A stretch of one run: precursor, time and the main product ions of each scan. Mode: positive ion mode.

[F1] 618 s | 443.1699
| m/z | rel. int. |
|---|---|
| 73.0150 | 15 |
| 80.9710 | 9 |
| 90.9760 | 17 |
| 119.0760 | 29 |
| 123.0930 | 34 |
| 133.0210 | 76 |
| 149.0100 | 29 |
| 166.9411 | 26 |
| 197.0260 | 15 |
| 202.0690 | 9 |
| 221.0101 | 90 |
| 238.7301 | 18 |
| 239.1570 | 100 |
| 255.0100 | 23 |
| 285.0020 | 10 |
| 299.1380 | 19 |
| 355.0170 | 28 |
| 425.2391 | 11 |

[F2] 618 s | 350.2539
| m/z | rel. int. |
|---|---|
| 81.0950 | 23 |
| 84.0780 | 15 |
| 98.9810 | 21 |
| 102.0860 | 15 |
| 114.9540 | 12 |
| 123.0161 | 50 |
| 133.0450 | 40 |
| 143.0740 | 53 |
| 145.0460 | 14 |
| 159.0061 | 16 |
| 171.0690 | 100 |
| 184.2110 | 17 |
| 202.0361 | 49 |
| 209.0191 | 12 |
| 216.1630 | 29 |
| 218.2240 | 11 |
| 250.0690 | 15 |
| 332.1320 | 10 |

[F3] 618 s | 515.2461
| m/z | rel. int. |
|---|---|
| 102.1371 | 37 |
| 120.9980 | 23 |
| 123.1050 | 100 |
| 132.9590 | 18 |
| 137.0721 | 41 |
| 180.9780 | 25 |
| 195.0100 | 30 |
| 196.9711 | 20 |
| 225.0461 | 20 |
| 237.0940 | 23 |
| 255.1361 | 18 |
| 300.8541 | 18 |
| 311.0460 | 20 |
| 325.1060 | 20 |
| 385.1371 | 60 |
| 469.0800 | 17 |
| 479.2211 | 19 |
| 497.3700 | 18 |

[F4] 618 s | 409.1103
| m/z | rel. int. |
|---|---|
| 81.0551 | 15 |
| 102.0680 | 18 |
| 111.0111 | 11 |
| 123.1250 | 46 |
| 193.0290 | 12 |
| 201.9691 | 11 |
| 203.1790 | 17 |
| 229.0660 | 98 |
| 245.1660 | 16 |
| 270.9980 | 100 |
| 277.0380 | 15 |
| 284.2740 | 10 |
| 303.0640 | 11 |
| 335.3020 | 15 |
| 348.9140 | 14 |
| 349.2900 | 18 |
| 373.4151 | 11 |
| 390.9891 | 12 |

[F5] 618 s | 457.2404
| m/z | rel. int. |
|---|---|
| 102.0380 | 69 |
| 119.0760 | 24 |
| 123.0620 | 100 |
| 133.0030 | 35 |
| 137.0150 | 69 |
| 180.9751 | 25 |
| 184.1141 | 23 |
| 195.0580 | 24 |
| 197.0800 | 23 |
| 202.1651 | 24 |
| 239.0721 | 19 |
| 252.9460 | 21 |
| 285.2071 | 20 |
| 334.7801 | 22 |
| 335.2431 | 25 |
| 411.2620 | 18 |
| 439.3231 | 31 |
| 445.2211 | 18 |

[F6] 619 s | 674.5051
| m/z | rel. int. |
|---|---|
| 101.9880 | 29 |
| 113.0221 | 31 |
| 115.0010 | 36 |
| 117.1480 | 100 |
| 123.1121 | 70 |
| 175.0340 | 51 |
| 193.2071 | 21 |
| 202.2080 | 20 |
| 216.0751 | 21 |
| 339.0780 | 19 |
| 441.3980 | 22 |
| 476.4060 | 41 |
| 562.5630 | 20 |
| 568.1670 | 21 |
| 570.4221 | 20 |
| 586.8271 | 23 |
| 624.2551 | 26 |
| 656.7230 | 18 |

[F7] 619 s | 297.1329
| m/z | rel. int. |
|---|---|
| 54.9221 | 5 |
| 57.0290 | 7 |
| 68.9621 | 7 |
| 73.0210 | 5 |
| 81.0901 | 7 |
| 83.0580 | 4 |
| 91.0690 | 6 |
| 105.0870 | 8 |
| 109.0550 | 4 |
| 111.1220 | 5 |
| 123.0321 | 4 |
| 133.0470 | 100 |
| 165.0340 | 27 |
| 225.0331 | 8 |
| 226.0220 | 4 |
| 227.0361 | 17 |
| 279.1910 | 5 |
| 297.1331 | 21 |

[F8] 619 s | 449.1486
| m/z | rel. int. |
|---|---|
| 81.0020 | 5 |
| 83.0770 | 5 |
| 98.9820 | 14 |
| 102.0371 | 5 |
| 123.1110 | 15 |
| 135.1240 | 6 |
| 202.1120 | 12 |
| 227.0380 | 8 |
| 284.7930 | 6 |
| 321.0580 | 7 |
| 336.9571 | 33 |
| 338.0771 | 53 |
| 339.3130 | 6 |
| 393.1100 | 24 |
| 394.1511 | 100 |
| 414.2070 | 7 |
| 415.1210 | 6 |
| 432.2681 | 7 |

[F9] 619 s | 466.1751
| m/z | rel. int. |
|---|---|
| 81.0010 | 4 |
| 83.9641 | 6 |
| 102.0820 | 4 |
| 123.1030 | 7 |
| 166.1910 | 6 |
| 181.0290 | 10 |
| 202.0940 | 4 |
| 245.0250 | 4 |
| 336.9390 | 9 |
| 337.8100 | 6 |
| 338.3340 | 5 |
| 355.0310 | 6 |
| 393.1550 | 27 |
| 394.1200 | 100 |
| 407.0580 | 6 |
| 411.0590 | 32 |
| 414.2150 | 9 |
| 450.1141 | 12 |

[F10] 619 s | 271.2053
| m/z | rel. int. |
|---|---|
| 56.9740 | 73 |
| 81.0180 | 52 |
| 95.0770 | 40 |
| 97.0820 | 36 |
| 109.0950 | 41 |
| 121.0730 | 38 |
| 123.0920 | 48 |
| 144.9890 | 57 |
| 158.9330 | 41 |
| 169.0381 | 70 |
| 197.0571 | 100 |
| 202.1411 | 37 |
| 211.1080 | 48 |
| 213.1840 | 59 |
| 215.0701 | 41 |
| 225.1510 | 37 |
| 229.0381 | 68 |
| 253.0320 | 80 |

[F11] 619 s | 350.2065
| m/z | rel. int. |
|---|---|
| 55.9150 | 9 |
| 81.0230 | 15 |
| 83.9870 | 10 |
| 99.0140 | 19 |
| 102.0760 | 15 |
| 115.0620 | 22 |
| 143.0531 | 52 |
| 145.0070 | 24 |
| 147.0470 | 12 |
| 159.0171 | 16 |
| 171.1060 | 100 |
| 184.1650 | 30 |
| 185.2100 | 10 |
| 202.0870 | 70 |
| 216.0310 | 23 |
| 243.1670 | 9 |
| 250.0630 | 19 |
| 332.2320 | 14 |

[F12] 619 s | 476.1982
| m/z | rel. int. |
|---|---|
| 81.0690 | 27 |
| 102.0831 | 66 |
| 119.0541 | 24 |
| 123.0930 | 85 |
| 143.0740 | 24 |
| 184.1660 | 37 |
| 202.1111 | 100 |
| 223.0611 | 27 |
| 227.0700 | 36 |
| 234.1870 | 34 |
| 239.0200 | 29 |
| 241.2650 | 25 |
| 285.1620 | 32 |
| 302.1550 | 25 |
| 334.8611 | 51 |
| 372.0421 | 25 |
| 384.6930 | 24 |
| 461.2791 | 25 |

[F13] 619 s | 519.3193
| m/z | rel. int. |
|---|---|
| 81.0191 | 15 |
| 102.1000 | 49 |
| 123.0760 | 56 |
| 138.0140 | 14 |
| 159.0070 | 18 |
| 184.1270 | 25 |
| 202.0820 | 61 |
| 216.0791 | 100 |
| 250.0880 | 21 |
| 285.2750 | 18 |
| 291.2380 | 18 |
| 297.9960 | 13 |
| 299.1741 | 16 |
| 391.8470 | 86 |
| 421.2630 | 15 |
| 450.3371 | 85 |
| 453.3810 | 14 |
| 485.3050 | 63 |

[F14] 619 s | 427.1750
| m/z | rel. int. |
|---|---|
| 57.0000 | 8 |
| 68.9870 | 2 |
| 71.0421 | 15 |
| 81.0900 | 4 |
| 97.0810 | 3 |
| 111.1240 | 2 |
| 121.1121 | 12 |
| 123.1411 | 4 |
| 133.0670 | 3 |
| 139.1281 | 29 |
| 143.0630 | 3 |
| 149.0311 | 3 |
| 157.0921 | 3 |
| 167.0960 | 2 |
| 185.0930 | 25 |
| 202.1200 | 5 |
| 203.0960 | 100 |
| 216.0641 | 3 |

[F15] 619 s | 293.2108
| m/z | rel. int. |
|---|---|
| 58.9701 | 17 |
| 81.0520 | 19 |
| 85.0090 | 10 |
| 95.1190 | 14 |
| 101.0080 | 100 |
| 102.1080 | 34 |
| 121.0060 | 12 |
| 123.0691 | 59 |
| 135.0720 | 9 |
| 142.9641 | 15 |
| 145.0341 | 16 |
| 148.9210 | 16 |
| 165.0771 | 20 |
| 189.0350 | 10 |
| 193.1311 | 16 |
| 202.1820 | 51 |
| 237.1140 | 16 |
| 275.1931 | 19 |

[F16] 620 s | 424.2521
| m/z | rel. int. |
|---|---|
| 80.9340 | 5 |
| 98.9660 | 100 |
| 123.1531 | 21 |
| 143.0171 | 9 |
| 145.0721 | 5 |
| 157.0201 | 5 |
| 184.1891 | 6 |
| 202.1040 | 14 |
| 203.0430 | 4 |
| 215.0180 | 4 |
| 216.1070 | 6 |
| 255.1270 | 4 |
| 283.2200 | 3 |
| 300.8690 | 4 |
| 302.0431 | 3 |
| 324.1261 | 4 |
| 352.1480 | 8 |
| 406.4051 | 4 |

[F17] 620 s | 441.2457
| m/z | rel. int. |
|---|---|
| 57.9700 | 3 |
| 84.0260 | 3 |
| 98.9700 | 100 |
| 119.0730 | 4 |
| 121.0040 | 4 |
| 123.0910 | 14 |
| 133.0490 | 3 |
| 136.9430 | 3 |
| 180.9960 | 4 |
| 184.0600 | 7 |
| 192.9810 | 5 |
| 201.9491 | 5 |
| 216.1821 | 3 |
| 311.0590 | 3 |
| 341.1350 | 4 |
| 352.1511 | 32 |
| 353.1930 | 3 |
| 423.1771 | 3 |

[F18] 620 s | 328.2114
| m/z | rel. int. |
|---|---|
| 57.0140 | 17 |
| 57.9771 | 22 |
| 69.0660 | 21 |
| 80.9720 | 31 |
| 84.0870 | 40 |
| 85.0670 | 36 |
| 98.9341 | 55 |
| 123.0551 | 93 |
| 140.0861 | 15 |
| 143.0681 | 38 |
| 145.1210 | 39 |
| 163.0270 | 20 |
| 202.0291 | 67 |
| 216.1370 | 38 |
| 221.0580 | 84 |
| 224.8860 | 28 |
| 228.2320 | 33 |
| 239.0630 | 100 |

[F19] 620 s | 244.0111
| m/z | rel. int. |
|---|---|
| 54.9770 | 68 |
| 81.0600 | 32 |
| 83.1040 | 69 |
| 95.0531 | 30 |
| 99.0240 | 84 |
| 102.0320 | 27 |
| 125.0480 | 27 |
| 126.0520 | 47 |
| 145.0410 | 100 |
| 160.9580 | 65 |
| 162.9830 | 74 |
| 181.0450 | 28 |
| 185.0770 | 40 |
| 199.0901 | 31 |
| 202.1280 | 31 |
| 204.1480 | 50 |
| 217.0670 | 43 |
| 227.0820 | 86 |

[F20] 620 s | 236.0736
| m/z | rel. int. |
|---|---|
| 56.9600 | 100 |
| 58.9910 | 23 |
| 76.8730 | 17 |
| 94.9260 | 67 |
| 102.1121 | 14 |
| 104.0590 | 25 |
| 105.0331 | 21 |
| 121.0310 | 15 |
| 133.0301 | 15 |
| 140.9770 | 95 |
| 166.1001 | 21 |
| 179.0501 | 41 |
| 180.0410 | 79 |
| 201.1010 | 14 |
| 208.1101 | 18 |
| 218.1620 | 23 |
| 218.9130 | 53 |
| 219.2190 | 39 |

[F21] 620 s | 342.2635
| m/z | rel. int. |
|---|---|
| 59.9991 | 12 |
| 72.9620 | 14 |
| 81.0100 | 14 |
| 84.0390 | 8 |
| 85.0160 | 89 |
| 91.0510 | 13 |
| 99.0360 | 26 |
| 99.9980 | 11 |
| 123.0950 | 30 |
| 143.0670 | 11 |
| 145.1060 | 8 |
| 176.9971 | 14 |
| 178.0000 | 17 |
| 202.0831 | 17 |
| 216.2041 | 9 |
| 283.2241 | 16 |
| 324.2000 | 6 |
| 342.2600 | 100 |

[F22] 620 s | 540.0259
| m/z | rel. int. |
|---|---|
| 123.1470 | 63 |
| 137.0420 | 32 |
| 168.2041 | 26 |
| 184.0441 | 25 |
| 202.0820 | 90 |
| 216.0650 | 100 |
| 284.1311 | 38 |
| 285.0551 | 25 |
| 299.0630 | 30 |
| 300.1520 | 65 |
| 301.2280 | 45 |
| 326.3511 | 29 |
| 375.7870 | 29 |
| 398.2350 | 38 |
| 416.3611 | 45 |
| 416.7420 | 30 |
| 419.1911 | 45 |
| 448.3381 | 28 |

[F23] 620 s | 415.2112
| m/z | rel. int. |
|---|---|
| 72.9471 | 8 |
| 101.0740 | 7 |
| 102.0820 | 8 |
| 111.0410 | 7 |
| 119.0981 | 100 |
| 120.0580 | 45 |
| 123.1040 | 35 |
| 129.0740 | 6 |
| 159.0800 | 13 |
| 165.0631 | 6 |
| 176.0060 | 6 |
| 202.0811 | 51 |
| 216.1040 | 71 |
| 284.2851 | 9 |
| 327.2090 | 7 |
| 345.2660 | 8 |
| 345.7680 | 7 |
| 346.1440 | 9 |

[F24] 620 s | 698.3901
| m/z | rel. int. |
|---|---|
| 73.0440 | 11 |
| 102.1190 | 23 |
| 119.0861 | 12 |
| 123.0561 | 9 |
| 149.1160 | 26 |
| 167.0251 | 29 |
| 184.1331 | 8 |
| 221.0710 | 64 |
| 224.9801 | 71 |
| 226.8250 | 10 |
| 239.0770 | 100 |
| 281.0970 | 9 |
| 295.0521 | 60 |
| 298.9750 | 67 |
| 313.0500 | 15 |
| 369.1251 | 49 |
| 498.2361 | 14 |
| 598.3080 | 21 |

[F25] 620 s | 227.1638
| m/z | rel. int. |
|---|---|
| 54.9520 | 100 |
| 56.9491 | 5 |
| 66.9581 | 2 |
| 69.0291 | 7 |
| 73.0210 | 19 |
| 81.0990 | 4 |
| 83.0960 | 49 |
| 84.9980 | 4 |
| 93.0080 | 2 |
| 95.1301 | 7 |
| 97.1230 | 3 |
| 107.0741 | 6 |
| 109.0990 | 7 |
| 121.0780 | 6 |
| 123.0990 | 4 |
| 148.9720 | 3 |
| 151.0960 | 3 |
| 209.0211 | 3 |

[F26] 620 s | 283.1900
| m/z | rel. int. |
|---|---|
| 54.9320 | 10 |
| 57.0140 | 1 |
| 88.0581 | 40 |
| 142.0551 | 100 |

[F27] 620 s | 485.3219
| m/z | rel. int. |
|---|---|
| 84.0240 | 11 |
| 123.1131 | 28 |
| 133.0450 | 5 |
| 166.0810 | 5 |
| 184.1841 | 100 |
| 195.2030 | 5 |
| 202.0901 | 44 |
| 284.2980 | 14 |
| 284.7930 | 5 |
| 285.2271 | 8 |
| 302.0390 | 13 |
| 302.3571 | 8 |
| 337.1860 | 5 |
| 385.0550 | 15 |
| 385.3881 | 15 |
| 439.1421 | 5 |
| 467.2801 | 8 |
| 468.1060 | 8 |

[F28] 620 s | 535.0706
| m/z | rel. int. |
|---|---|
| 123.1161 | 12 |
| 149.0000 | 19 |
| 167.0150 | 16 |
| 184.0320 | 5 |
| 202.2090 | 6 |
| 216.1210 | 8 |
| 221.0810 | 6 |
| 223.0261 | 8 |
| 239.0011 | 6 |
| 260.0960 | 5 |
| 281.0670 | 17 |
| 284.7410 | 12 |
| 299.0211 | 100 |
| 344.9750 | 16 |
| 358.8710 | 13 |
| 415.0811 | 30 |
| 464.9171 | 4 |
| 503.1161 | 13 |

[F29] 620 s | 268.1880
| m/z | rel. int. |
|---|---|
| 56.9370 | 65 |
| 58.8951 | 20 |
| 81.0100 | 22 |
| 82.9680 | 29 |
| 97.0780 | 19 |
| 98.8940 | 16 |
| 117.0200 | 22 |
| 121.1081 | 20 |
| 132.9841 | 18 |
| 135.1561 | 15 |
| 177.1611 | 32 |
| 180.0000 | 18 |
| 207.9690 | 26 |
| 221.9641 | 22 |
| 226.0930 | 32 |
| 245.0380 | 17 |
| 250.1170 | 100 |
| 250.7970 | 21 |

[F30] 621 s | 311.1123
| m/z | rel. int. |
|---|---|
| 56.9541 | 13 |
| 69.0130 | 5 |
| 72.9940 | 17 |
| 81.0830 | 5 |
| 121.0860 | 5 |
| 123.1370 | 16 |
| 145.0150 | 7 |
| 147.0880 | 12 |
| 194.9861 | 4 |
| 202.0380 | 5 |
| 221.0531 | 80 |
| 225.0851 | 41 |
| 227.0271 | 8 |
| 237.0950 | 7 |
| 239.0110 | 100 |
| 251.1100 | 10 |
| 265.0990 | 7 |
| 293.2680 | 8 |

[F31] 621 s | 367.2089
| m/z | rel. int. |
|---|---|
| 58.9820 | 5 |
| 84.0270 | 4 |
| 102.1210 | 4 |
| 121.1020 | 4 |
| 123.0030 | 7 |
| 143.0780 | 3 |
| 163.0600 | 4 |
| 197.1571 | 3 |
| 202.1241 | 8 |
| 203.0000 | 100 |
| 225.8010 | 4 |
| 226.1091 | 9 |
| 235.1491 | 4 |
| 243.9380 | 25 |
| 292.9841 | 4 |
| 307.2310 | 8 |
| 326.0890 | 5 |
| 349.1910 | 7 |

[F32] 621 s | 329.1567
| m/z | rel. int. |
|---|---|
| 57.0090 | 18 |
| 81.0650 | 29 |
| 84.1031 | 22 |
| 85.0640 | 35 |
| 99.0401 | 30 |
| 102.0851 | 12 |
| 123.1421 | 50 |
| 143.0330 | 21 |
| 144.9220 | 22 |
| 163.0460 | 14 |
| 196.0641 | 20 |
| 202.0611 | 35 |
| 221.1190 | 67 |
| 225.0670 | 26 |
| 226.9401 | 11 |
| 228.0130 | 23 |
| 239.0050 | 100 |
| 310.2681 | 13 |

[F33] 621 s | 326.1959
| m/z | rel. int. |
|---|---|
| 56.9440 | 33 |
| 58.9470 | 100 |
| 71.0280 | 25 |
| 85.1180 | 26 |
| 89.0680 | 17 |
| 100.0281 | 16 |
| 101.1010 | 19 |
| 120.9991 | 43 |
| 123.0951 | 36 |
| 142.9221 | 15 |
| 165.1080 | 25 |
| 183.1860 | 25 |
| 194.2060 | 21 |
| 202.1590 | 17 |
| 207.1261 | 17 |
| 210.1721 | 18 |
| 237.8891 | 13 |
| 308.1530 | 21 |

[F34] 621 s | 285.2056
| m/z | rel. int. |
|---|---|
| 56.9840 | 27 |
| 66.9970 | 22 |
| 71.0770 | 22 |
| 81.0241 | 27 |
| 84.0830 | 100 |
| 85.0350 | 35 |
| 94.9900 | 22 |
| 99.0691 | 51 |
| 101.9710 | 21 |
| 123.0630 | 33 |
| 141.9550 | 42 |
| 143.0260 | 36 |
| 144.0820 | 30 |
| 145.0401 | 37 |
| 159.9491 | 33 |
| 202.1290 | 52 |
| 267.1350 | 33 |
| 268.8160 | 42 |

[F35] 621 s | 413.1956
| m/z | rel. int. |
|---|---|
| 70.9770 | 29 |
| 81.0140 | 33 |
| 82.9580 | 28 |
| 85.0981 | 28 |
| 101.0280 | 23 |
| 102.1140 | 35 |
| 119.1201 | 48 |
| 123.0731 | 77 |
| 129.0910 | 27 |
| 133.0660 | 100 |
| 143.0770 | 51 |
| 193.1651 | 23 |
| 202.0640 | 55 |
| 251.1301 | 33 |
| 267.2950 | 25 |
| 285.2041 | 28 |
| 301.1931 | 45 |
| 395.3510 | 29 |

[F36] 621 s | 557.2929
| m/z | rel. int. |
|---|---|
| 84.0721 | 60 |
| 99.0530 | 47 |
| 123.0910 | 100 |
| 136.9630 | 63 |
| 180.8771 | 46 |
| 196.9950 | 65 |
| 216.0291 | 78 |
| 236.8860 | 54 |
| 251.0450 | 56 |
| 343.0020 | 54 |
| 343.3030 | 77 |
| 367.9731 | 71 |
| 412.0090 | 76 |
| 427.1730 | 95 |
| 441.2451 | 52 |
| 461.3650 | 53 |
| 524.4861 | 43 |
| 539.2081 | 90 |

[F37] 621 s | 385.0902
| m/z | rel. int. |
|---|---|
| 73.0021 | 14 |
| 81.0690 | 9 |
| 91.0310 | 14 |
| 99.0191 | 32 |
| 102.1240 | 35 |
| 123.1141 | 30 |
| 149.0220 | 18 |
| 166.9751 | 17 |
| 184.1180 | 11 |
| 202.0860 | 34 |
| 203.0901 | 9 |
| 221.1481 | 40 |
| 225.0690 | 100 |
| 227.0310 | 18 |
| 239.0170 | 45 |
| 284.9120 | 30 |
| 295.1610 | 14 |
| 299.0430 | 25 |

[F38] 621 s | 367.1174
| m/z | rel. int. |
|---|---|
| 56.9310 | 3 |
| 58.9440 | 9 |
| 81.0300 | 4 |
| 84.9540 | 8 |
| 123.0461 | 9 |
| 145.0821 | 5 |
| 165.0831 | 2 |
| 202.1000 | 5 |
| 203.0441 | 100 |
| 226.0690 | 16 |
| 243.2400 | 5 |
| 243.9570 | 45 |
| 277.1820 | 3 |
| 293.1790 | 4 |
| 307.1790 | 3 |
| 326.3480 | 4 |
| 349.0780 | 4 |
| 349.3970 | 4 |

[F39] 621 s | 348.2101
| m/z | rel. int. |
|---|---|
| 80.9830 | 9 |
| 84.1210 | 6 |
| 99.0881 | 21 |
| 113.0770 | 17 |
| 115.0681 | 4 |
| 117.0631 | 4 |
| 123.0981 | 6 |
| 143.0330 | 6 |
| 145.0711 | 7 |
| 161.0550 | 6 |
| 169.0181 | 4 |
| 184.0890 | 100 |
| 191.1020 | 3 |
| 202.1140 | 8 |
| 204.1810 | 4 |
| 313.2330 | 4 |
| 331.1890 | 3 |
| 348.2120 | 32 |

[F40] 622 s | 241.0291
| m/z | rel. int. |
|---|---|
| 56.9500 | 100 |
| 69.0490 | 82 |
| 70.9320 | 44 |
| 81.0630 | 59 |
| 83.0540 | 71 |
| 92.9831 | 33 |
| 95.1001 | 78 |
| 104.9711 | 40 |
| 107.1011 | 32 |
| 111.0361 | 43 |
| 114.0020 | 43 |
| 121.0980 | 61 |
| 139.0870 | 36 |
| 141.0060 | 33 |
| 185.0380 | 63 |
| 195.0531 | 43 |
| 213.2390 | 41 |
| 223.2000 | 75 |

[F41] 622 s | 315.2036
| m/z | rel. int. |
|---|---|
| 54.9351 | 60 |
| 69.0001 | 29 |
| 71.0140 | 31 |
| 81.0360 | 41 |
| 91.0140 | 52 |
| 91.9870 | 39 |
| 102.1060 | 33 |
| 121.1220 | 49 |
| 123.0450 | 37 |
| 139.0850 | 100 |
| 144.9890 | 29 |
| 149.0750 | 57 |
| 185.1180 | 30 |
| 202.1290 | 29 |
| 203.0350 | 83 |
| 225.0890 | 28 |
| 226.1420 | 67 |
| 226.9970 | 29 |

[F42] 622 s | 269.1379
| m/z | rel. int. |
|---|---|
| 56.9320 | 19 |
| 68.9990 | 11 |
| 70.9640 | 21 |
| 81.0721 | 11 |
| 83.0761 | 6 |
| 84.9160 | 7 |
| 98.9451 | 100 |
| 100.0201 | 56 |
| 109.0671 | 7 |
| 138.0701 | 12 |
| 152.0190 | 6 |
| 155.0280 | 5 |
| 158.1470 | 28 |
| 196.0590 | 6 |
| 210.0820 | 11 |
| 225.0551 | 6 |
| 252.1910 | 10 |
| 252.7881 | 10 |

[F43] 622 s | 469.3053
| m/z | rel. int. |
|---|---|
| 84.0280 | 8 |
| 101.9221 | 7 |
| 123.0240 | 25 |
| 133.1210 | 16 |
| 168.1181 | 10 |
| 184.0930 | 10 |
| 202.0820 | 16 |
| 216.0580 | 10 |
| 284.7600 | 9 |
| 285.1940 | 9 |
| 318.9510 | 11 |
| 319.2681 | 14 |
| 347.0820 | 7 |
| 422.1880 | 11 |
| 423.2130 | 57 |
| 439.1660 | 11 |
| 451.1031 | 61 |
| 452.2520 | 100 |

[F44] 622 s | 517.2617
| m/z | rel. int. |
|---|---|
| 80.9891 | 15 |
| 84.0870 | 17 |
| 123.0520 | 57 |
| 184.1121 | 19 |
| 202.1370 | 100 |
| 216.0980 | 37 |
| 221.0801 | 14 |
| 225.0760 | 25 |
| 239.0721 | 27 |
| 284.0770 | 19 |
| 284.7700 | 88 |
| 379.0110 | 14 |
| 384.7780 | 23 |
| 385.2890 | 14 |
| 392.2530 | 17 |
| 445.7491 | 54 |
| 450.2170 | 25 |
| 485.2701 | 32 |

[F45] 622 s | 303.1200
| m/z | rel. int. |
|---|---|
| 56.9770 | 38 |
| 81.0581 | 76 |
| 83.9900 | 46 |
| 85.0230 | 32 |
| 99.0480 | 87 |
| 102.0920 | 100 |
| 123.1361 | 95 |
| 143.0400 | 54 |
| 145.0800 | 63 |
| 159.0590 | 45 |
| 201.1380 | 37 |
| 202.1001 | 83 |
| 203.0791 | 51 |
| 229.1670 | 42 |
| 243.0691 | 36 |
| 257.2210 | 33 |
| 261.0221 | 35 |
| 285.2231 | 92 |

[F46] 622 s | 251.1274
| m/z | rel. int. |
|---|---|
| 56.9450 | 17 |
| 58.9300 | 100 |
| 83.0401 | 6 |
| 85.0441 | 5 |
| 95.0991 | 13 |
| 98.9290 | 33 |
| 107.0251 | 5 |
| 117.0670 | 5 |
| 120.0740 | 9 |
| 121.0600 | 6 |
| 123.0770 | 10 |
| 133.0710 | 8 |
| 149.0640 | 36 |
| 152.9971 | 6 |
| 177.0100 | 6 |
| 194.9581 | 5 |
| 209.1950 | 6 |
| 233.1140 | 17 |

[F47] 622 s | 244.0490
| m/z | rel. int. |
|---|---|
| 54.9771 | 82 |
| 57.0110 | 11 |
| 68.9790 | 11 |
| 72.9260 | 20 |
| 81.0530 | 20 |
| 83.0451 | 100 |
| 85.0421 | 14 |
| 95.0990 | 15 |
| 97.1281 | 16 |
| 101.9331 | 11 |
| 121.0570 | 14 |
| 159.9901 | 22 |
| 163.0890 | 27 |
| 180.2290 | 47 |
| 181.1810 | 14 |
| 198.1411 | 16 |
| 216.0840 | 12 |
| 226.1711 | 67 |

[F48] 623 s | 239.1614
| m/z | rel. int. |
|---|---|
| 56.9880 | 55 |
| 68.9750 | 17 |
| 72.9900 | 28 |
| 81.1011 | 15 |
| 89.0430 | 42 |
| 90.9990 | 61 |
| 94.9980 | 21 |
| 105.0370 | 49 |
| 109.0070 | 24 |
| 123.0010 | 29 |
| 133.0740 | 19 |
| 137.0570 | 15 |
| 148.9541 | 13 |
| 163.1390 | 23 |
| 165.0821 | 24 |
| 179.1091 | 19 |
| 193.0520 | 24 |
| 221.0891 | 100 |

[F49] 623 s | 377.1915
| m/z | rel. int. |
|---|---|
| 54.9780 | 50 |
| 55.9291 | 88 |
| 80.9520 | 28 |
| 83.0700 | 30 |
| 84.0881 | 83 |
| 86.0180 | 36 |
| 107.0420 | 28 |
| 115.0611 | 47 |
| 122.1231 | 41 |
| 123.1311 | 100 |
| 125.0601 | 79 |
| 140.0320 | 25 |
| 184.1230 | 61 |
| 202.0571 | 23 |
| 234.1821 | 91 |
| 317.0020 | 19 |
| 335.1990 | 66 |
| 359.1711 | 37 |

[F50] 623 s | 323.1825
| m/z | rel. int. |
|---|---|
| 81.0680 | 23 |
| 83.0180 | 20 |
| 85.0040 | 38 |
| 95.0460 | 31 |
| 97.0620 | 19 |
| 98.9861 | 100 |
| 121.0261 | 40 |
| 123.1550 | 67 |
| 137.1290 | 23 |
| 164.9641 | 20 |
| 193.1071 | 25 |
| 202.1080 | 24 |
| 235.0351 | 20 |
| 263.1160 | 43 |
| 277.2180 | 21 |
| 277.9100 | 19 |
| 287.1980 | 28 |
| 305.1380 | 65 |

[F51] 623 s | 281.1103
| m/z | rel. int. |
|---|---|
| 56.9191 | 55 |
| 69.0060 | 28 |
| 72.9911 | 29 |
| 81.0001 | 22 |
| 91.0810 | 24 |
| 95.0920 | 34 |
| 115.1250 | 30 |
| 117.0711 | 100 |
| 123.1121 | 29 |
| 133.0390 | 25 |
| 135.1790 | 24 |
| 150.9800 | 25 |
| 162.9971 | 54 |
| 164.0060 | 55 |
| 164.9940 | 69 |
| 263.0940 | 23 |
| 264.9900 | 27 |
| 266.9500 | 32 |

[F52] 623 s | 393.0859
| m/z | rel. int. |
|---|---|
| 56.9530 | 9 |
| 83.0900 | 20 |
| 98.9580 | 3 |
| 102.0820 | 3 |
| 123.0880 | 6 |
| 143.1160 | 3 |
| 148.8180 | 2 |
| 150.0100 | 3 |
| 150.9880 | 5 |
| 163.0070 | 4 |
| 175.0470 | 4 |
| 184.2130 | 4 |
| 202.1350 | 5 |
| 227.1401 | 3 |
| 281.1671 | 4 |
| 337.0580 | 100 |
| 374.9731 | 3 |
| 376.1620 | 3 |

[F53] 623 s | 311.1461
| m/z | rel. int. |
|---|---|
| 56.9710 | 10 |
| 71.0431 | 4 |
| 72.9420 | 20 |
| 85.0511 | 4 |
| 90.9670 | 15 |
| 111.1021 | 5 |
| 123.0731 | 8 |
| 146.9830 | 10 |
| 149.0570 | 4 |
| 165.0260 | 4 |
| 221.0730 | 88 |
| 223.1420 | 5 |
| 224.9731 | 42 |
| 226.9971 | 9 |
| 237.0880 | 4 |
| 239.0380 | 100 |
| 251.1661 | 6 |
| 293.0870 | 8 |

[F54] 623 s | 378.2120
| m/z | rel. int. |
|---|---|
| 80.9730 | 20 |
| 84.0420 | 23 |
| 85.0270 | 25 |
| 123.0870 | 100 |
| 143.0450 | 23 |
| 144.9440 | 32 |
| 193.1100 | 41 |
| 202.1011 | 66 |
| 227.1350 | 20 |
| 232.1820 | 23 |
| 238.1160 | 20 |
| 250.2110 | 48 |
| 259.9661 | 32 |
| 284.8141 | 28 |
| 319.0391 | 22 |
| 337.1920 | 21 |
| 347.1941 | 20 |
| 361.1381 | 34 |

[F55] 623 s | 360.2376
| m/z | rel. int. |
|---|---|
| 72.8990 | 14 |
| 80.9590 | 18 |
| 84.0801 | 14 |
| 84.9740 | 29 |
| 99.0011 | 100 |
| 100.0900 | 38 |
| 101.1000 | 30 |
| 102.1400 | 41 |
| 104.9420 | 13 |
| 115.0661 | 40 |
| 123.1500 | 32 |
| 142.9800 | 19 |
| 158.9860 | 32 |
| 163.0161 | 46 |
| 202.2050 | 22 |
| 216.1211 | 18 |
| 260.0160 | 13 |
| 342.2461 | 12 |

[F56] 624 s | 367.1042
| m/z | rel. int. |
|---|---|
| 57.0720 | 4 |
| 58.9170 | 6 |
| 81.0180 | 4 |
| 84.9140 | 8 |
| 121.0950 | 3 |
| 123.0930 | 6 |
| 136.9820 | 3 |
| 143.0940 | 5 |
| 145.1460 | 4 |
| 202.1360 | 4 |
| 203.0081 | 100 |
| 226.0630 | 23 |
| 243.9400 | 44 |
| 262.0630 | 3 |
| 293.2701 | 5 |
| 307.1070 | 3 |
| 325.9500 | 3 |
| 349.3160 | 4 |

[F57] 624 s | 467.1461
| m/z | rel. int. |
|---|---|
| 84.0990 | 8 |
| 121.0241 | 8 |
| 123.0421 | 13 |
| 180.9340 | 14 |
| 201.9490 | 7 |
| 235.0600 | 5 |
| 313.0360 | 5 |
| 336.9350 | 13 |
| 338.0120 | 8 |
| 349.3611 | 6 |
| 355.1190 | 12 |
| 393.1350 | 24 |
| 394.1501 | 100 |
| 394.7290 | 9 |
| 411.0770 | 45 |
| 414.4151 | 6 |
| 449.1650 | 7 |
| 450.1501 | 18 |

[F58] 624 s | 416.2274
| m/z | rel. int. |
|---|---|
| 56.9760 | 7 |
| 83.0330 | 7 |
| 90.9541 | 9 |
| 99.0790 | 8 |
| 102.1290 | 8 |
| 111.1301 | 10 |
| 119.1480 | 100 |
| 120.1250 | 53 |
| 123.0011 | 49 |
| 129.0841 | 8 |
| 159.0910 | 10 |
| 184.1640 | 8 |
| 202.0990 | 69 |
| 216.0860 | 100 |
| 242.0110 | 8 |
| 318.0271 | 15 |
| 345.8701 | 12 |
| 398.0891 | 7 |

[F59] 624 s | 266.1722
| m/z | rel. int. |
|---|---|
| 54.9000 | 31 |
| 57.0041 | 100 |
| 68.9691 | 28 |
| 81.1081 | 38 |
| 84.9400 | 46 |
| 95.1200 | 58 |
| 97.0230 | 41 |
| 98.9601 | 48 |
| 107.0720 | 28 |
| 109.1021 | 64 |
| 123.1031 | 51 |
| 133.0050 | 50 |
| 137.0480 | 40 |
| 147.1291 | 30 |
| 149.0100 | 56 |
| 165.0860 | 41 |
| 225.0701 | 28 |
| 249.0850 | 64 |

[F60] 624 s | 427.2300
| m/z | rel. int. |
|---|---|
| 57.0311 | 9 |
| 69.0740 | 1 |
| 71.0551 | 14 |
| 81.0521 | 3 |
| 97.1210 | 3 |
| 111.1291 | 2 |
| 121.1080 | 12 |
| 123.1281 | 2 |
| 133.0990 | 2 |
| 139.1360 | 28 |
| 143.0680 | 1 |
| 149.0401 | 3 |
| 157.0700 | 2 |
| 167.1160 | 2 |
| 185.1021 | 25 |
| 202.2050 | 3 |
| 203.1060 | 100 |
| 216.1110 | 2 |

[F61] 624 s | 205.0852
| m/z | rel. int. |
|---|---|
| 100.0600 | 1 |
| 119.1060 | 1 |
| 149.0771 | 1 |
| 149.9510 | 1 |
| 162.9480 | 2 |
| 163.9951 | 36 |
| 164.9830 | 100 |
| 166.0670 | 2 |
| 177.9291 | 1 |
| 188.1211 | 1 |

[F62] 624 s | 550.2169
| m/z | rel. int. |
|---|---|
| 221.0630 | 59 |
| 222.0050 | 55 |
| 223.0870 | 52 |
| 225.0741 | 62 |
| 226.1101 | 51 |
| 226.9770 | 61 |
| 227.9070 | 33 |
| 238.9751 | 100 |
| 240.0790 | 99 |
| 241.0620 | 99 |
| 242.1080 | 65 |
| 296.1500 | 59 |
| 298.1640 | 29 |
| 299.0860 | 30 |
| 300.1220 | 34 |
| 302.0850 | 54 |
| 339.3640 | 37 |
| 372.0790 | 58 |

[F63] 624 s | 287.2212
| m/z | rel. int. |
|---|---|
| 69.0621 | 14 |
| 72.9470 | 6 |
| 85.0731 | 9 |
| 99.0130 | 44 |
| 109.0321 | 8 |
| 111.0820 | 12 |
| 113.0741 | 6 |
| 135.0430 | 18 |
| 136.0120 | 10 |
| 158.9610 | 6 |
| 161.8631 | 8 |
| 163.0580 | 6 |
| 185.0990 | 6 |
| 201.0600 | 50 |
| 202.0220 | 100 |
| 227.2220 | 8 |
| 241.0701 | 9 |
| 269.0301 | 18 |

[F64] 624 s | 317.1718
| m/z | rel. int. |
|---|---|
| 80.9971 | 21 |
| 85.0031 | 38 |
| 102.0450 | 36 |
| 103.0200 | 28 |
| 133.1731 | 13 |
| 135.1060 | 13 |
| 159.0080 | 23 |
| 176.0770 | 12 |
| 176.9740 | 12 |
| 202.0541 | 26 |
| 215.8910 | 18 |
| 216.2120 | 36 |
| 217.0750 | 100 |
| 223.0581 | 14 |
| 243.0321 | 13 |
| 253.2880 | 11 |
| 261.1840 | 20 |
| 299.1510 | 33 |

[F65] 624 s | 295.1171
| m/z | rel. int. |
|---|---|
| 57.0691 | 17 |
| 58.0200 | 5 |
| 58.9701 | 7 |
| 72.9960 | 18 |
| 74.0540 | 6 |
| 81.0150 | 5 |
| 87.0121 | 19 |
| 91.0730 | 25 |
| 91.9781 | 8 |
| 221.2540 | 5 |
| 222.1211 | 5 |
| 225.0450 | 53 |
| 226.0630 | 100 |
| 226.7670 | 10 |
| 227.1201 | 7 |
| 228.0550 | 16 |
| 253.0740 | 11 |
| 278.1861 | 8 |

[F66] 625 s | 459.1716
| m/z | rel. int. |
|---|---|
| 102.1190 | 19 |
| 123.0940 | 80 |
| 133.0700 | 18 |
| 149.0441 | 48 |
| 166.9961 | 28 |
| 167.9330 | 19 |
| 184.1500 | 20 |
| 216.1840 | 100 |
| 221.0641 | 40 |
| 222.0790 | 40 |
| 224.9810 | 45 |
| 226.0370 | 41 |
| 239.1581 | 30 |
| 240.0370 | 33 |
| 246.0331 | 83 |
| 298.9750 | 29 |
| 300.0920 | 51 |
| 360.2040 | 36 |

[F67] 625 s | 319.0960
| m/z | rel. int. |
|---|---|
| 54.9320 | 15 |
| 81.0171 | 25 |
| 95.0460 | 14 |
| 98.9850 | 76 |
| 109.1161 | 11 |
| 113.0700 | 11 |
| 121.0440 | 100 |
| 123.1100 | 39 |
| 143.1011 | 13 |
| 144.9451 | 21 |
| 149.0260 | 12 |
| 164.9690 | 21 |
| 202.0681 | 31 |
| 225.0890 | 68 |
| 241.0641 | 17 |
| 245.1221 | 18 |
| 263.0960 | 15 |
| 301.0351 | 16 |

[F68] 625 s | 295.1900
| m/z | rel. int. |
|---|---|
| 56.9561 | 23 |
| 72.9931 | 24 |
| 81.0280 | 4 |
| 84.9451 | 5 |
| 91.0230 | 25 |
| 95.1241 | 4 |
| 123.1121 | 4 |
| 133.1190 | 3 |
| 137.0450 | 5 |
| 149.1080 | 3 |
| 175.1351 | 4 |
| 193.1561 | 5 |
| 221.2010 | 12 |
| 225.0011 | 100 |
| 226.9841 | 16 |
| 239.0910 | 4 |
| 249.1380 | 5 |
| 277.1541 | 7 |

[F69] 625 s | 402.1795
| m/z | rel. int. |
|---|---|
| 99.0950 | 100 |
| 100.0240 | 27 |
| 123.0840 | 23 |
| 149.0310 | 14 |
| 167.0110 | 12 |
| 171.0601 | 16 |
| 202.1610 | 23 |
| 221.0510 | 24 |
| 221.9841 | 28 |
| 225.0170 | 46 |
| 225.9440 | 55 |
| 227.0080 | 11 |
| 228.0610 | 13 |
| 239.1560 | 32 |
| 240.0870 | 38 |
| 296.0591 | 38 |
| 300.0480 | 19 |
| 314.1600 | 19 |

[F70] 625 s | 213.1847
| m/z | rel. int. |
|---|---|
| 54.9151 | 12 |
| 56.9710 | 14 |
| 68.9820 | 15 |
| 95.0370 | 8 |
| 96.9900 | 8 |
| 99.0621 | 9 |
| 104.0890 | 8 |
| 107.0980 | 7 |
| 109.1161 | 7 |
| 121.1030 | 8 |
| 131.0851 | 100 |
| 147.0170 | 37 |
| 149.0220 | 16 |
| 150.9801 | 11 |
| 157.0540 | 11 |
| 167.0730 | 7 |
| 170.9940 | 8 |
| 185.0830 | 9 |

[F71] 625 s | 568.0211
| m/z | rel. int. |
|---|---|
| 83.9720 | 18 |
| 123.1540 | 45 |
| 168.0580 | 15 |
| 202.0890 | 61 |
| 203.1910 | 14 |
| 284.1530 | 16 |
| 285.0160 | 31 |
| 325.9200 | 15 |
| 326.2470 | 39 |
| 367.2870 | 14 |
| 385.2310 | 20 |
| 426.8571 | 35 |
| 485.2280 | 28 |
| 486.1221 | 21 |
| 526.4161 | 21 |
| 526.8620 | 100 |
| 527.3391 | 36 |
| 533.1230 | 27 |

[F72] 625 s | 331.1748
| m/z | rel. int. |
|---|---|
| 91.0160 | 6 |
| 95.1130 | 7 |
| 98.9910 | 100 |
| 121.1490 | 7 |
| 123.1231 | 16 |
| 142.9940 | 7 |
| 144.9880 | 6 |
| 149.0370 | 8 |
| 160.9990 | 7 |
| 174.9710 | 8 |
| 196.9660 | 6 |
| 201.0750 | 8 |
| 202.2030 | 11 |
| 228.8401 | 26 |
| 243.0811 | 6 |
| 271.0410 | 33 |
| 313.0740 | 13 |
| 331.1780 | 87 |

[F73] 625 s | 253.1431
| m/z | rel. int. |
|---|---|
| 56.9020 | 61 |
| 68.9861 | 30 |
| 81.0350 | 28 |
| 95.1150 | 49 |
| 98.9100 | 94 |
| 107.0691 | 29 |
| 109.0770 | 30 |
| 119.1230 | 28 |
| 133.0990 | 27 |
| 141.0040 | 56 |
| 151.0590 | 31 |
| 179.0550 | 70 |
| 182.1010 | 40 |
| 196.9960 | 100 |
| 211.1080 | 33 |
| 225.0480 | 40 |
| 229.0240 | 66 |
| 235.2220 | 27 |

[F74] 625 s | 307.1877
| m/z | rel. int. |
|---|---|
| 56.9220 | 33 |
| 58.9761 | 37 |
| 80.9980 | 37 |
| 109.0241 | 43 |
| 121.0730 | 91 |
| 123.0220 | 45 |
| 135.0441 | 35 |
| 159.0791 | 30 |
| 163.0640 | 38 |
| 165.0650 | 49 |
| 173.0890 | 38 |
| 201.1980 | 32 |
| 211.0630 | 32 |
| 232.9821 | 33 |
| 247.0840 | 39 |
| 261.1910 | 32 |
| 271.2471 | 43 |
| 289.2260 | 100 |

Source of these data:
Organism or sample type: Homo sapiens
MS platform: Orbitrap Eclipse
Method: MS/MS in quadrupole linear ion trap
Material: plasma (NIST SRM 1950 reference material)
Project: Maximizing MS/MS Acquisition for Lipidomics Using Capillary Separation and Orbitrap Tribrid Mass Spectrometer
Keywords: lipidomics, nanoLC, tribrid instrument
